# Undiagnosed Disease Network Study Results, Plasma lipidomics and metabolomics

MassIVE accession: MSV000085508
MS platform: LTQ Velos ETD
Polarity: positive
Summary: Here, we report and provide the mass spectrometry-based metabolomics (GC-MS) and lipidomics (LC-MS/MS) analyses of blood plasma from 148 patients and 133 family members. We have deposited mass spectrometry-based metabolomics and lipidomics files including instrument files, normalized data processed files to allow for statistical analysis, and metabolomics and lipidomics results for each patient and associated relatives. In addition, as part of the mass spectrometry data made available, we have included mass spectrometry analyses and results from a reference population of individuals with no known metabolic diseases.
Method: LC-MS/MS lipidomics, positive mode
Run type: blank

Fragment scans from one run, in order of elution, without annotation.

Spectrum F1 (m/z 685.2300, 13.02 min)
strong (>30%): 548.824 667.735 668.570
medium (5-30%): 284.354 289.269 337.282 371.348 430.149 463.525 499.462 504.133 555.650 570.278 575.745 579.747 585.457 595.195 597.133 599.817 625.291 643.320 670.691

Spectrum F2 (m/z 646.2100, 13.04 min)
strong (>30%): 357.092 373.021 597.017
medium (5-30%): 225.094 358.049 358.977 371.029 372.083 374.101 375.150 447.018 449.113 581.110 595.930 611.128
weak (<5%): 208.944 222.985 355.134 433.038 447.947 588.291 628.447

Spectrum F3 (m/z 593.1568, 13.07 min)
strong (>30%): 355.009
medium (5-30%): 371.157 458.857 575.397 576.835 584.991
weak (<5%): 135.077 163.031 221.184 281.102 377.795 476.974 489.010 493.282 503.245 505.311 507.377 508.156 532.992 557.473 563.090 574.356

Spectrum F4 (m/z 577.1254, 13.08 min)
strong (>30%): 149.045 221.084 281.051 285.009 299.062 355.070 400.984
medium (5-30%): 95.086 147.065 239.095 267.000 326.964 344.975 415.039 418.995
weak (<5%): 130.947 135.904 200.186 256.189 323.177 484.818 507.824

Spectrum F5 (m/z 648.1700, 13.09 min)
strong (>30%): 375.125 599.187 613.238
medium (5-30%): 357.115 359.067 360.174 372.214 373.086 374.059 376.083 433.114 448.957 450.414 451.092 563.366 574.364 585.040 598.560 630.423 631.418

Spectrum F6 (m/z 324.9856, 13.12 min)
strong (>30%): 307.211
medium (5-30%): 123.019 137.012 151.074 165.058 179.017 205.202 207.251 209.050 211.133 237.070 251.259 253.048 265.199 266.264 267.089 269.194 279.207 283.281 289.303 306.204 308.137

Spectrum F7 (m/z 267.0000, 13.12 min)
strong (>30%): 266.999
weak (<5%): 119.088 122.060 129.073 145.104 169.086 250.964

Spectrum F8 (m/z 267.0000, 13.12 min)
strong (>30%): 145.172 169.201 176.049 249.217
medium (5-30%): 102.031 121.966 123.037 129.122 130.130 163.141 177.116 179.212 182.054 203.173 207.081 208.200 209.171 211.176 221.187 231.283 236.873 239.115

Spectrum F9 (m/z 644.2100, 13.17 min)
strong (>30%): 357.055 373.101 595.111
medium (5-30%): 223.110 224.010 355.078 356.137 371.029 371.997 445.039 446.317 447.043 578.802 594.423 609.277
weak (<5%): 225.120 227.038 336.260 431.027 584.288 625.486 626.286

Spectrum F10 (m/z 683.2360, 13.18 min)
strong (>30%): 251.192 371.202 547.265 595.087 598.338 605.124 609.299 623.263 624.208 625.347 632.052 647.985 665.329 666.414
medium (5-30%): 269.333 381.296 429.062 475.043 490.826 521.320 553.334 616.262

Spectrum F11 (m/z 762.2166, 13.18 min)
strong (>30%): 281.050 341.017 355.070
medium (5-30%): 149.045 209.049 223.064 266.999 285.011 299.062 359.030 429.085
weak (<5%): 113.946 184.985 254.820 302.314 427.072 559.227 605.217

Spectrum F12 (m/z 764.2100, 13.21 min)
strong (>30%): 431.147 503.057 504.139 505.082 726.915
medium (5-30%): 281.070 282.214 283.051 299.075 341.112 355.180 356.257 357.172 371.210 372.260 373.178 429.047 430.134 445.132 446.219 447.120 729.142

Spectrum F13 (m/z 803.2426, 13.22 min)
strong (>30%): 413.199 465.339 717.896 745.056 785.027
medium (5-30%): 237.112 311.234 327.141 329.080 383.165 600.451 615.445 673.473 687.588 689.825 703.611 742.841 743.634 761.130 768.488 769.602 785.756

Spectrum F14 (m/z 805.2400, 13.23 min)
strong (>30%): 267.178 280.022 390.329 683.964 685.008 719.402 720.241 721.054 745.310 746.731 747.690 786.542 787.633
medium (5-30%): 486.199 616.463 669.632 687.181 727.639 743.703 760.245 768.574 785.727

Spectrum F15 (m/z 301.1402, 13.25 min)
strong (>30%): 240.121
medium (5-30%): 163.075 241.196 255.056 283.188 284.202
weak (<5%): 106.043 115.070 123.128 130.934 132.915 151.042 155.089 170.979 188.864 201.116 207.093 235.145 242.098 245.081 259.093 269.083

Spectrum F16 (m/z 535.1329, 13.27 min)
strong (>30%): 223.064 295.066 371.163
medium (5-30%): 99.985 111.075 133.085 186.911 225.045 236.967 299.061 325.172 357.143 460.954

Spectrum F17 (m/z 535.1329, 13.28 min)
strong (>30%): 222.982 294.980 297.041 312.916 517.187
medium (5-30%): 207.114 281.066 371.124 460.862 475.215 516.541 518.296 526.802
weak (<5%): 208.974 225.025 299.018 403.136 449.851 450.868 474.346 490.910 499.358

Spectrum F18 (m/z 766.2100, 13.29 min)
strong (>30%): 431.074 505.179 507.090 749.533
medium (5-30%): 283.032 284.128 355.108 356.110 357.099 358.087 375.101 433.045 447.121 504.026 506.138 681.173 703.546 705.973 729.110 731.365 747.560 748.507

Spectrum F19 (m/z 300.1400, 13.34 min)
strong (>30%): 265.236 282.288 283.220
medium (5-30%): 81.012 123.016 125.088 142.988 181.025 188.163 190.181 197.165 210.106 212.216 240.256 255.815 258.150 264.305 272.261
weak (<5%): 134.972 154.902 156.109 232.242

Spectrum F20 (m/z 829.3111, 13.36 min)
strong (>30%): 343.057 418.046 419.080 420.095 491.140 492.045 493.025 494.064 743.985 811.829
medium (5-30%): 268.867 341.081 344.078 372.902 417.062 447.235 448.149 729.643 744.959 769.236 793.615 810.696

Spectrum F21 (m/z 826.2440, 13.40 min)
strong (>30%): 417.006 491.043
medium (5-30%): 223.073 266.952 268.940 282.995 297.021 340.958 343.063 355.051 371.073 429.023 445.129 490.177 713.213 741.237 808.684
weak (<5%): 287.187 347.151 358.994 415.065 712.491

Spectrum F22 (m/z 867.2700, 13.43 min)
strong (>30%): 781.979 782.745 809.527 849.503 858.720
medium (5-30%): 505.299 555.239 561.087 623.403 709.636 731.675 737.475 746.877 771.174 785.910 806.401 807.432 821.268 823.372 836.275 838.302 848.293

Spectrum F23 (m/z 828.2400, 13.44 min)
strong (>30%): 417.024 419.077 490.950 492.138 493.018 742.988
medium (5-30%): 268.976 282.887 340.999 342.873 357.040 373.090 418.054 431.047 446.475 502.015 713.579 714.839 734.373 765.172 768.644 810.932

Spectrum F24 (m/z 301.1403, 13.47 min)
strong (>30%): 240.258
medium (5-30%): 241.118 245.126 283.299 284.311
weak (<5%): 97.011 106.147 123.020 139.027 140.890 171.080 181.044 187.182 212.085 217.137 223.270 227.241 229.066 259.015 265.094 269.242 285.291

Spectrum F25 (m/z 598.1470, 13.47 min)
strong (>30%): 149.045 223.064 281.051 299.062 341.020 341.049 355.070
medium (5-30%): 147.065 164.928 207.033 225.042 266.998 285.010 359.030 400.987 461.080 475.003
weak (<5%): 106.032 152.028 152.919 162.139 185.210

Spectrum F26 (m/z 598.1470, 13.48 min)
strong (>30%): 580.932
medium (5-30%): 280.999 297.004 298.964 340.992 355.008 357.029 562.985 578.994
weak (<5%): 266.982 282.935 284.844 358.985 371.020 372.930 512.993 579.695

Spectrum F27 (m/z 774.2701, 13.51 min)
strong (>30%): 371.083 429.057 445.042 667.071
medium (5-30%): 223.030 281.097 297.100 355.065 593.178 651.060 666.090 689.153 738.530 755.757 756.618 757.496
weak (<5%): 206.971 341.121 696.707 715.046 716.245 742.467

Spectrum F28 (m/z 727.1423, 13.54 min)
strong (>30%): 149.045 221.084 281.051 355.070 400.984 460.952 534.970
medium (5-30%): 147.066 167.056 225.043 239.095 266.998 285.010 299.061 326.964 344.978 415.035 418.995 474.059 489.059 524.674
weak (<5%): 641.714

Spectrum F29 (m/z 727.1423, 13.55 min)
strong (>30%): 488.966 711.034
medium (5-30%): 221.117 281.024 355.002 400.982 414.991 549.017 623.028 710.202
weak (<5%): 267.026 299.017 505.133 534.981 641.851 642.800 667.333 708.851

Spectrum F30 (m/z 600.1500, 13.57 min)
strong (>30%): 149.044 223.064 225.057 281.051 283.049 299.061 301.054 343.023 355.072 357.069 476.991
medium (5-30%): 100.007 144.087 154.932 225.267 274.828 320.881 361.023 375.012 396.203 415.262 425.324
